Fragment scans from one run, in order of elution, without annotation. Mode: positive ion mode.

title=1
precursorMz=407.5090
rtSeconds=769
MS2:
263.1105, int 100
265.1266, int 75
391.3289, int 68
264.1202, int 44
389.2843, int 37
283.1945, int 22
266.1671, int 18
337.2089, int 18
239.1371, int 16
173.0421, int 16
237.0874, int 15
211.0106, int 14
225.0987, int 14
213.2293, int 13
281.1455, int 13
229.1517, int 13
199.1650, int 12
215.1058, int 12
319.1597, int 11
390.2379, int 11
187.0716, int 10
305.1381, int 10
228.1904, int 10
269.1136, int 10
240.2526, int 8
163.2027, int 8
277.1846, int 8
221.1088, int 8

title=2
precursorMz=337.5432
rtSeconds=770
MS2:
224.9806, int 100
239.0063, int 92
253.1069, int 49
188.9613, int 43
184.9553, int 41
170.9276, int 37
267.0497, int 27
199.0012, int 26
212.9904, int 25
209.0409, int 25
279.0528, int 20
222.9926, int 20
236.9486, int 16
210.9646, int 16
281.0692, int 16
255.0036, int 16
200.9663, int 15
238.0492, int 13
293.0098, int 13
242.9381, int 12
241.0596, int 12
320.1595, int 12
157.0057, int 12
265.0139, int 12
168.9661, int 11
174.8998, int 11
229.1900, int 11
228.9002, int 11

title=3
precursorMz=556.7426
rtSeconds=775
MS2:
282.2595, int 100
300.3047, int 74
539.4233, int 56
538.4835, int 52
520.5631, int 27
283.3280, int 17
301.3016, int 16
521.4246, int 12
537.3302, int 11
540.3298, int 9
538.7452, int 9
284.1954, int 6
502.5023, int 5
227.0968, int 4
266.3153, int 4
298.2800, int 4
395.1159, int 4
397.1626, int 3
504.5103, int 3
519.2727, int 3
414.1807, int 3

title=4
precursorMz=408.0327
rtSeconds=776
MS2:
229.1309, int 100
391.2139, int 60
173.0900, int 47
283.1416, int 46
171.1937, int 41
339.1797, int 39
267.1133, int 38
265.1047, int 37
263.0844, int 35
389.2371, int 35
282.2365, int 33
281.1804, int 33
285.1404, int 33
390.2431, int 28
211.1242, int 28
249.1292, int 26
321.2133, int 26
225.1316, int 22
201.1243, int 21
231.1534, int 20
255.1311, int 20
239.1129, int 20
199.0313, int 19
213.0678, int 19
206.9875, int 19
247.1023, int 18
380.3068, int 18
187.0002, int 17

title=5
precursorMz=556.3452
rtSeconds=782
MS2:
298.2435, int 100
299.2363, int 23
536.5173, int 19
538.4497, int 9
300.2715, int 9
537.4585, int 8
282.2162, int 6
539.3932, int 4
283.2345, int 4
297.0321, int 3

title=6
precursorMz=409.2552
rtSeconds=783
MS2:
284.1386, int 100
285.1839, int 84
391.2888, int 74
267.1443, int 69
283.1370, int 45
365.2426, int 25
389.2928, int 24
265.1354, int 22
307.1869, int 21
227.1305, int 21
392.2622, int 18
225.1065, int 18
266.1716, int 16
249.1359, int 16
281.1779, int 14
351.2624, int 13
321.2019, int 13
268.1715, int 13
239.1422, int 12
390.2553, int 12
229.1456, int 12
373.2518, int 11
209.0894, int 11
199.1044, int 11
223.1315, int 11
325.2248, int 11
243.1257, int 10
286.2256, int 10

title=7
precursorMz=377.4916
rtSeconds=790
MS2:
293.2086, int 100
307.1594, int 30
251.1602, int 19
253.2171, int 19
269.2043, int 14
227.0971, int 13
350.2688, int 12
294.2065, int 11
199.1966, int 11
197.1365, int 11
283.1946, int 11
265.1100, int 9
183.0467, int 9
292.1946, int 7
335.2219, int 7
185.1457, int 7
250.0299, int 6
308.2051, int 6
209.1643, int 6
223.1025, int 6
297.2129, int 6
182.1461, int 5
155.0662, int 5
159.1969, int 5
213.1653, int 5
157.1568, int 4
171.0697, int 4
321.1594, int 4

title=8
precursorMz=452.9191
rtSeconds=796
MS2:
312.3829, int 100
313.3868, int 24
310.3007, int 12
172.1707, int 5
435.3485, int 5
337.0635, int 4
184.1372, int 4

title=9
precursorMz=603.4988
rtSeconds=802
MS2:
483.3590, int 100
484.3582, int 21
523.3036, int 19
485.3591, int 6
524.3604, int 6

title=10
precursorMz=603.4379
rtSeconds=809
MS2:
483.3545, int 100
484.3369, int 22
523.3110, int 21
296.9788, int 8
585.4281, int 7
584.4001, int 6
524.3315, int 6
325.2087, int 5
586.2634, int 5
565.2711, int 4
593.7218, int 4
558.4123, int 3
559.3605, int 3
309.1873, int 3

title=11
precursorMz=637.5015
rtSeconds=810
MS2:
619.4017, int 100
491.2654, int 42
339.2388, int 38
620.3941, int 34
621.3651, int 25
618.4401, int 21
463.2387, int 18
492.3611, int 17
321.1794, int 13
617.4407, int 11
464.3122, int 10
322.2260, int 9
576.4574, int 8
606.3664, int 8
337.1667, int 8
603.3788, int 8
602.3324, int 7
340.2120, int 7
601.3389, int 7
599.5386, int 6
577.3407, int 6
621.0659, int 6
578.3885, int 6
361.1642, int 6
635.4868, int 6
618.8750, int 5
560.1196, int 5
439.2351, int 5

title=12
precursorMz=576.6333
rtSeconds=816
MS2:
558.4680, int 100
559.4855, int 41
310.2349, int 17
320.2362, int 8
560.4653, int 7
321.2913, int 4
311.2529, int 4
282.2658, int 3

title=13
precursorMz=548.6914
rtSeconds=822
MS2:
294.2499, int 100
298.2159, int 24
295.2275, int 15
530.4885, int 11
280.2203, int 6
299.2579, int 5
531.5465, int 5
300.3058, int 4
296.2674, int 3

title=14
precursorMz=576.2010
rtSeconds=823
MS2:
558.4551, int 100
280.2592, int 60
326.2801, int 55
559.4275, int 44
320.2593, int 31
310.2287, int 16
282.2557, int 14
327.2552, int 13
298.2654, int 11
556.4456, int 10
281.2421, int 10
528.4581, int 8
241.0985, int 7
321.1920, int 7
557.3949, int 6
264.2576, int 5
274.2603, int 5
328.2661, int 5
445.3416, int 5
447.1721, int 4
276.2200, int 4
263.1991, int 3
299.2832, int 3
265.3165, int 3

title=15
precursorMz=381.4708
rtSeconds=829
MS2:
363.1249, int 100
201.1040, int 69
252.0532, int 68
364.2091, int 61
339.1407, int 45
368.1799, int 24
311.2079, int 14

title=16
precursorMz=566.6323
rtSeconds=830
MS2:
387.2180, int 100
387.7266, int 75
341.2953, int 71
388.2055, int 55
342.3918, int 19
388.7092, int 15
385.8063, int 14
386.7045, int 11
415.1367, int 10
507.2337, int 9
389.2579, int 8
409.2724, int 8
359.2901, int 8
508.2860, int 7
509.2702, int 6
436.6550, int 6
417.2152, int 5
360.3324, int 5
254.0814, int 4
448.9921, int 4
413.8972, int 4
386.2408, int 4
433.2429, int 3
544.3344, int 3
393.9919, int 3
435.2628, int 3

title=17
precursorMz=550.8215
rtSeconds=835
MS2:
294.2805, int 100
300.2699, int 18
295.2902, int 14
282.2984, int 7
532.4116, int 4
301.2851, int 4

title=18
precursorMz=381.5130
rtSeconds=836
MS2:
339.1647, int 100
345.4152, int 54
341.1187, int 37
283.1964, int 34
282.1736, int 34
361.0557, int 32
296.1998, int 32
223.2405, int 27
334.2229, int 25
363.3442, int 25
303.1478, int 24
324.2098, int 24
379.4276, int 24
334.3990, int 23
352.3657, int 22
322.1969, int 22
364.3714, int 22
184.0220, int 22
349.0531, int 21
323.1819, int 20
340.2039, int 19
362.2436, int 18
251.1044, int 16
245.2090, int 16
308.0223, int 14
163.1780, int 13
310.7746, int 13
360.0216, int 13

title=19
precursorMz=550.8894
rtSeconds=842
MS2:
294.2949, int 100
296.2630, int 42
295.2616, int 21
300.2770, int 19
534.4291, int 17
532.4313, int 11
282.3134, int 10
297.2829, int 10
310.2089, int 9
533.3849, int 9
298.2774, int 8
505.2172, int 6
531.4056, int 6
301.2320, int 4
264.2357, int 4
265.2122, int 4
275.0513, int 3
533.8489, int 3

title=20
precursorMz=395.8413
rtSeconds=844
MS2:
311.2167, int 100
377.2846, int 93
269.1768, int 35
293.1946, int 32
378.2907, int 28
251.1700, int 23
312.1824, int 22
307.2261, int 19
325.2265, int 16
253.1725, int 14
241.1778, int 12
335.2742, int 9
252.1113, int 8
271.1525, int 8
294.2277, int 7
237.1355, int 6
199.2086, int 6
308.2333, int 6
283.2534, int 6
265.1553, int 5
270.1006, int 5
337.2470, int 5
297.1620, int 5
313.2570, int 5
227.1474, int 4
213.1256, int 4
279.1841, int 4
255.1295, int 4

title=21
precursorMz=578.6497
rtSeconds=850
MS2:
560.4977, int 100
561.4659, int 35
310.2662, int 20
322.2983, int 8
264.2390, int 8
562.4863, int 6
311.2432, int 4
328.2365, int 3
282.2150, int 3

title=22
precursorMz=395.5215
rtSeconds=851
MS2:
311.1668, int 100
377.2685, int 95
269.1808, int 54
293.2032, int 35
378.2631, int 28
376.3156, int 26
312.1188, int 17
307.2109, int 17
251.1376, int 14
270.1594, int 13
241.1933, int 12
325.2990, int 12
283.2128, int 10
271.1342, int 10
337.2482, int 10
252.2413, int 9
201.0996, int 9
294.0903, int 9
223.1661, int 9
255.1193, int 9
348.2496, int 9
308.2761, int 8
272.2221, int 7
335.2191, int 7
297.2205, int 7
237.1618, int 7
199.1129, int 7
213.1313, int 6

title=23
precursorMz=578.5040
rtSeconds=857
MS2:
560.5073, int 100
561.5135, int 33
310.2685, int 20
264.2560, int 10
322.2762, int 9
328.2872, int 5
562.5169, int 5

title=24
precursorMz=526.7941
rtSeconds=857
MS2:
270.2572, int 100
271.2990, int 18
300.2982, int 16
508.4989, int 11
282.2516, int 5
301.3332, int 5
490.4631, int 3
509.5056, int 3

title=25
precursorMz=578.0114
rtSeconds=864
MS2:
560.4877, int 100
326.2567, int 57
280.2463, int 53
561.4846, int 42
322.2443, int 37
310.2393, int 15
281.2039, int 13
323.2386, int 9
530.4501, int 9
327.2503, int 8
282.3135, int 8
241.2614, int 7
264.2277, int 6
311.3437, int 5
558.3600, int 5
298.2415, int 5
276.2795, int 4
558.6205, int 3

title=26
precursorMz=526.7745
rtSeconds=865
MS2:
270.2925, int 100
271.2440, int 22
300.2901, int 21
327.2026, int 17
508.4798, int 15
509.2504, int 9
510.3860, int 5
507.5000, int 4
409.2011, int 4
483.3643, int 4
493.4651, int 4
265.3044, int 4
283.2411, int 4
301.2187, int 4
282.2704, int 3
390.0859, int 3
269.1551, int 3

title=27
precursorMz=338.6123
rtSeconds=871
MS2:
321.2655, int 100
303.2907, int 89
304.2883, int 20
322.2191, int 17
149.0967, int 13
240.1992, int 9
219.1924, int 8
121.1210, int 8
109.1459, int 7
163.0774, int 7
205.1749, int 7
233.1440, int 6
177.0962, int 6
254.2626, int 6
191.1502, int 6
123.0901, int 5
125.1499, int 5
139.1188, int 5
282.2311, int 5
198.1541, int 4
212.1158, int 4
137.1180, int 4
167.0448, int 4
151.0823, int 4
111.0372, int 4
181.1247, int 3
107.1259, int 3
221.1872, int 3

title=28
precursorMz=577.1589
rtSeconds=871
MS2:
560.4457, int 100
280.2357, int 68
326.2264, int 65
322.2945, int 33
281.2713, int 22
310.2876, int 21
264.2944, int 14
241.1564, int 13
327.2518, int 13
298.2801, int 10
558.5327, int 8
530.5791, int 8
323.2670, int 8
561.5314, int 8
575.4704, int 7
328.2996, int 6
282.2100, int 6
276.1656, int 4
514.5417, int 4
531.5396, int 4
447.4695, int 3
308.2246, int 3
255.1725, int 3

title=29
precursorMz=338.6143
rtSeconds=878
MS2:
321.2865, int 100
303.2882, int 97
304.2812, int 25
322.2719, int 24
149.1222, int 12
135.1090, int 9
163.1602, int 9
121.1021, int 9
109.1355, int 8
111.1439, int 7
219.1697, int 7
240.2071, int 6
177.1862, int 6
137.1434, int 6
268.2851, int 5
205.1258, int 5
191.1354, int 5
212.1082, int 4
114.0922, int 4
209.2315, int 4
125.0759, int 4
226.2115, int 4
254.1730, int 4
247.1941, int 3
193.1560, int 3
107.1062, int 3
233.1728, int 3
282.2289, int 3

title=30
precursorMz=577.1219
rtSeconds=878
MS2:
560.4844, int 100
280.2360, int 57
326.2583, int 47
322.2495, int 43
310.2192, int 16
264.2748, int 15
281.2302, int 12
558.5197, int 11
282.2485, int 10
327.2609, int 9
575.4191, int 8
530.5315, int 7
298.3163, int 7
561.4415, int 7
323.2373, int 6
241.1344, int 5
195.1288, int 5
309.1575, int 5
291.0117, int 4
328.2377, int 4
276.2188, int 3
531.5057, int 3

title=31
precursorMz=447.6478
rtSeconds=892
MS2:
318.1682, int 100
200.0624, int 74
336.1977, int 24
319.2496, int 19
429.9441, int 17
430.3463, int 15
431.1559, int 13
337.0840, int 11
428.2603, int 10
417.1793, int 10
299.0327, int 10
378.7399, int 9
403.2744, int 8
429.2894, int 8
171.0320, int 8
310.8150, int 8
379.0822, int 7
293.2073, int 7
316.1846, int 6
201.0874, int 6
167.9542, int 6
276.3030, int 6
335.2839, int 6
318.6565, int 6
418.2434, int 6
221.9724, int 6
346.1469, int 5
387.4012, int 5

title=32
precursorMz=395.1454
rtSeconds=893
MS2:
377.3006, int 100
311.1793, int 96
269.1573, int 45
293.2226, int 31
251.1400, int 27
378.2564, int 24
307.2194, int 20
312.1962, int 15
271.1696, int 14
325.1967, int 14
253.0935, int 11
294.1840, int 11
241.1239, int 11
335.2152, int 10
199.1334, int 10
270.1770, int 9
297.2149, int 8
299.2399, int 7
237.1294, int 7
375.3008, int 7
185.1186, int 7
201.1580, int 6
229.1284, int 6
348.2541, int 5
252.1004, int 5
337.3079, int 5
242.1363, int 5
255.1977, int 5

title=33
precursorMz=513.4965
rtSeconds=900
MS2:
494.4685, int 100
495.2811, int 99
511.4124, int 61
481.3493, int 59
473.3012, int 57
494.1514, int 55
496.1629, int 54
255.1488, int 54
441.3807, int 54
496.3865, int 49
285.8033, int 46
327.2226, int 45
270.1379, int 45
382.2147, int 44
325.1802, int 43
367.1474, int 42
488.3345, int 38
446.7502, int 37
467.3454, int 36
375.2092, int 36
443.1805, int 35
173.0216, int 32
141.0477, int 32
256.2257, int 31
328.1206, int 30
455.3222, int 30
496.9525, int 29
495.4272, int 28

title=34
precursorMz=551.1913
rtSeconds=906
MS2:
298.3184, int 100
280.2695, int 42
326.2309, int 27
282.2302, int 11
299.3290, int 11
506.5742, int 7
241.2031, int 7
534.3409, int 6
535.3868, int 6
532.4477, int 5
291.1683, int 4
521.2101, int 4
309.2757, int 4
534.5804, int 4
531.3615, int 4
254.2909, int 4
489.4790, int 4
327.2343, int 3
533.2842, int 3

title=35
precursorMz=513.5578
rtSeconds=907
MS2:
327.1411, int 100
283.2222, int 43
473.2907, int 32
445.1878, int 31
495.0669, int 30
256.1979, int 29
345.1694, int 28
393.2637, int 26
495.3312, int 25
368.2546, int 24
245.0036, int 23
471.3427, int 23
439.2488, int 22
269.0217, int 21
494.3173, int 21
476.2238, int 20
455.2525, int 20
273.2731, int 19
429.2523, int 18
483.2820, int 17
444.1718, int 16
497.2444, int 16
315.2406, int 16
476.0135, int 16
257.0001, int 15
451.2601, int 15
511.8303, int 15
496.5880, int 14

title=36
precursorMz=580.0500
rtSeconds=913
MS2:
562.4875, int 100
280.2205, int 39
563.4990, int 38
324.3481, int 30
326.2433, int 24
310.2508, int 19
560.4769, int 18
282.2675, int 10
281.2509, int 9
264.2353, int 9
561.4849, int 8
325.2990, int 8
327.2465, int 7
298.2059, int 4
322.1902, int 4
241.2124, int 4
445.2250, int 3
247.2454, int 3

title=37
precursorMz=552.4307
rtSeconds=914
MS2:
536.4859, int 100
298.2763, int 93
280.2567, int 80
326.2730, int 47
310.2516, int 25
299.2395, int 14
534.4900, int 14
327.2087, int 13
550.5687, int 12
282.2703, int 11
281.2755, int 11
535.4889, int 11
264.2288, int 10
506.5050, int 10
241.1267, int 9
328.3066, int 6
291.2927, int 6
491.3855, int 5
507.4732, int 4
283.2757, int 3
245.2269, int 3
284.3077, int 3
308.2690, int 3

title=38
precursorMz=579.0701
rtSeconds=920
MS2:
562.5040, int 100
280.2498, int 55
324.2809, int 40
326.2202, int 39
560.5219, int 25
310.2484, int 19
264.2625, int 15
282.3359, int 11
281.2591, int 11
327.2202, int 9
298.2481, int 9
241.1932, int 8
532.5385, int 6
561.5128, int 6
325.2332, int 4
328.3297, int 3
291.1971, int 3
533.5476, int 3
516.4460, int 3
336.1590, int 3

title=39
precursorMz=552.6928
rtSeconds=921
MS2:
536.4985, int 100
298.2645, int 64
280.2503, int 57
326.2557, int 43
310.2413, int 22
299.2454, int 14
281.2645, int 12
534.5958, int 11
264.2322, int 10
282.2623, int 9
327.2435, int 9
506.4657, int 8
241.1539, int 6
535.2535, int 5
245.1744, int 4
535.4418, int 4
508.3872, int 4
308.2456, int 3
161.0392, int 3

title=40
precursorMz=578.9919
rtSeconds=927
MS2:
562.4843, int 100
280.2239, int 49
326.2526, int 49
324.2862, int 45
560.4519, int 28
310.2870, int 21
281.2574, int 13
561.5010, int 11
298.2672, int 10
264.3028, int 10
532.5077, int 9
282.2453, int 9
325.2672, int 8
327.2967, int 7
241.1353, int 3
328.2578, int 3
577.2548, int 3
299.2991, int 3
514.5294, int 3

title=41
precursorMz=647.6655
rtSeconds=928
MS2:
475.3691, int 100
489.3317, int 90
441.2596, int 89
391.1640, int 75
591.3380, int 55
601.3645, int 45
603.2814, int 36
588.3936, int 31
477.3268, int 22
630.3730, int 22
335.2260, int 22
490.3510, int 22
385.2389, int 22
442.1726, int 21
631.4426, int 18
587.3787, int 16
476.2906, int 16
628.5380, int 16
629.2952, int 15
592.2893, int 14
627.6249, int 14
610.3883, int 13
512.4897, int 13
329.1418, int 13
632.2095, int 13
431.2833, int 13
630.7826, int 12
616.5846, int 12

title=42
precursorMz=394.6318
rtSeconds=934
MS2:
134.0981, int 100
323.2308, int 42
322.2343, int 25
268.1303, int 19
282.2153, int 9
269.1565, int 9
135.1346, int 8
324.1142, int 6
267.0751, int 6
211.0834, int 5
253.0866, int 5
251.0976, int 5
252.1355, int 4
199.0885, int 3

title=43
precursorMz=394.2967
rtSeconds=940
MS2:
268.1422, int 100
269.1454, int 32
267.1500, int 19
335.2975, int 14
211.1146, int 9
134.1187, int 8
251.1548, int 8
323.2783, int 7
199.0643, int 7
375.2551, int 6
253.0927, int 5
309.1880, int 4
265.2244, int 4
212.0751, int 4
171.1364, int 4
283.2043, int 3
291.1441, int 3
270.1553, int 3
213.1013, int 3
225.1802, int 3
173.0758, int 3
252.1380, int 3

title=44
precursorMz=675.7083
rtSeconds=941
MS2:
419.0884, int 100
541.1930, int 83
542.1473, int 42
541.3885, int 27
639.4910, int 17
432.1782, int 14
657.6159, int 13
638.8967, int 13
673.3970, int 13
420.2753, int 13
263.0775, int 12
335.1191, int 12
630.3034, int 12
659.3342, int 11
251.2407, int 10
309.2719, int 10
391.1906, int 10
569.2727, int 10
608.4290, int 9
628.4417, int 9
421.1907, int 9
519.2715, int 8
339.1469, int 8
605.3347, int 8
543.2094, int 7
503.2096, int 7
572.3972, int 7
184.8971, int 6

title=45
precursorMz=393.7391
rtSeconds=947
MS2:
268.1379, int 100
269.1439, int 42
267.1610, int 26
134.0790, int 22
323.2508, int 15
335.2015, int 13
322.2636, int 11
375.3036, int 10
309.1669, int 8
270.1259, int 7
291.1661, int 7
199.1029, int 7
211.0892, int 7
251.1648, int 7
283.1826, int 6
249.1064, int 5
336.1999, int 5
227.1482, int 4
253.0890, int 4
265.1249, int 4

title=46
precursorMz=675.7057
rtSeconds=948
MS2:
541.3291, int 100
419.1927, int 57
337.1861, int 48
657.3518, int 38
519.2721, int 29
601.3954, int 26
667.5563, int 25
656.4440, int 20
263.0227, int 19
335.1664, int 19
631.3582, int 19
543.3383, int 18
639.3466, int 18
629.4365, int 18
616.5171, int 17
600.4252, int 17
475.1185, int 16
507.8656, int 16
630.5821, int 14
321.1329, int 13
666.3893, int 13
653.7744, int 13
517.2094, int 12
441.2721, int 12
297.0837, int 12
647.3659, int 12
336.2916, int 12
549.2440, int 12

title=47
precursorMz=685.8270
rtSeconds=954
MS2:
515.3029, int 100
545.3887, int 94
665.9921, int 78
463.3343, int 71
431.2045, int 66
359.9924, int 60
668.4240, int 59
489.2866, int 56
362.3038, int 56
625.3031, int 52
467.2636, int 51
649.1184, int 51
340.8000, int 48
639.4280, int 44
553.2414, int 42
616.3842, int 39
616.5436, int 37
615.3351, int 31
339.2096, int 30
471.1155, int 27
615.5988, int 26
269.1467, int 25
676.3965, int 24
647.2090, int 23
497.3029, int 22
598.3853, int 21
396.9281, int 21
415.3031, int 20

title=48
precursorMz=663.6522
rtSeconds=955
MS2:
607.3325, int 100
551.3196, int 80
552.2968, int 39
608.2778, int 25
495.2463, int 23
496.2632, int 21
497.2889, int 4

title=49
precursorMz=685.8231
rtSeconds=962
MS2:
645.0217, int 100
667.3895, int 91
580.6156, int 74
525.0896, int 70
640.8038, int 65
669.3459, int 54
372.2094, int 51
643.4641, int 48
646.5240, int 47
429.4279, int 44
668.2145, int 43
517.8342, int 43
233.9914, int 40
629.4592, int 39
561.2718, int 34
419.0531, int 34
597.1292, int 34
631.3053, int 33
548.6782, int 33
339.0215, int 32
417.2098, int 32
616.4518, int 31
668.5593, int 31
651.3346, int 29
364.3344, int 29
419.2786, int 28
597.2731, int 27
613.4759, int 24

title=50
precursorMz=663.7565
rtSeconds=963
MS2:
607.3282, int 100
551.3007, int 78
552.3060, int 33
608.3312, int 25
495.2046, int 24
496.2315, int 12
553.3013, int 8
490.3643, int 3
647.3798, int 3

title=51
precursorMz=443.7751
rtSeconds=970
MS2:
427.2885, int 100
306.7875, int 29
261.0178, int 28
401.2526, int 21
393.2766, int 16
308.8045, int 12
409.2467, int 12
239.1214, int 10
399.3426, int 9
343.4180, int 9
425.2080, int 9
317.2101, int 8
226.9408, int 8
343.1648, int 8
177.0317, int 8
411.2042, int 7
382.3334, int 7
426.2555, int 7
145.0172, int 6
325.1484, int 6
189.1541, int 6
281.1748, int 6
259.0761, int 5
410.3329, int 5
245.2162, int 5
406.2405, int 5
384.3032, int 5
339.1957, int 5

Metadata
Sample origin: Fungi
Acquired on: amaZon X
Preparation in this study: Crude extracts of fungal strains in pure culture analysed by UPLC-ESI-MS/MS on an amaZon X ion trap.
This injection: setting: root endosphere isolate; material: crude extract of pure fungal culture; method: UPLC-ESI-MS/MS, amaZon X
Study: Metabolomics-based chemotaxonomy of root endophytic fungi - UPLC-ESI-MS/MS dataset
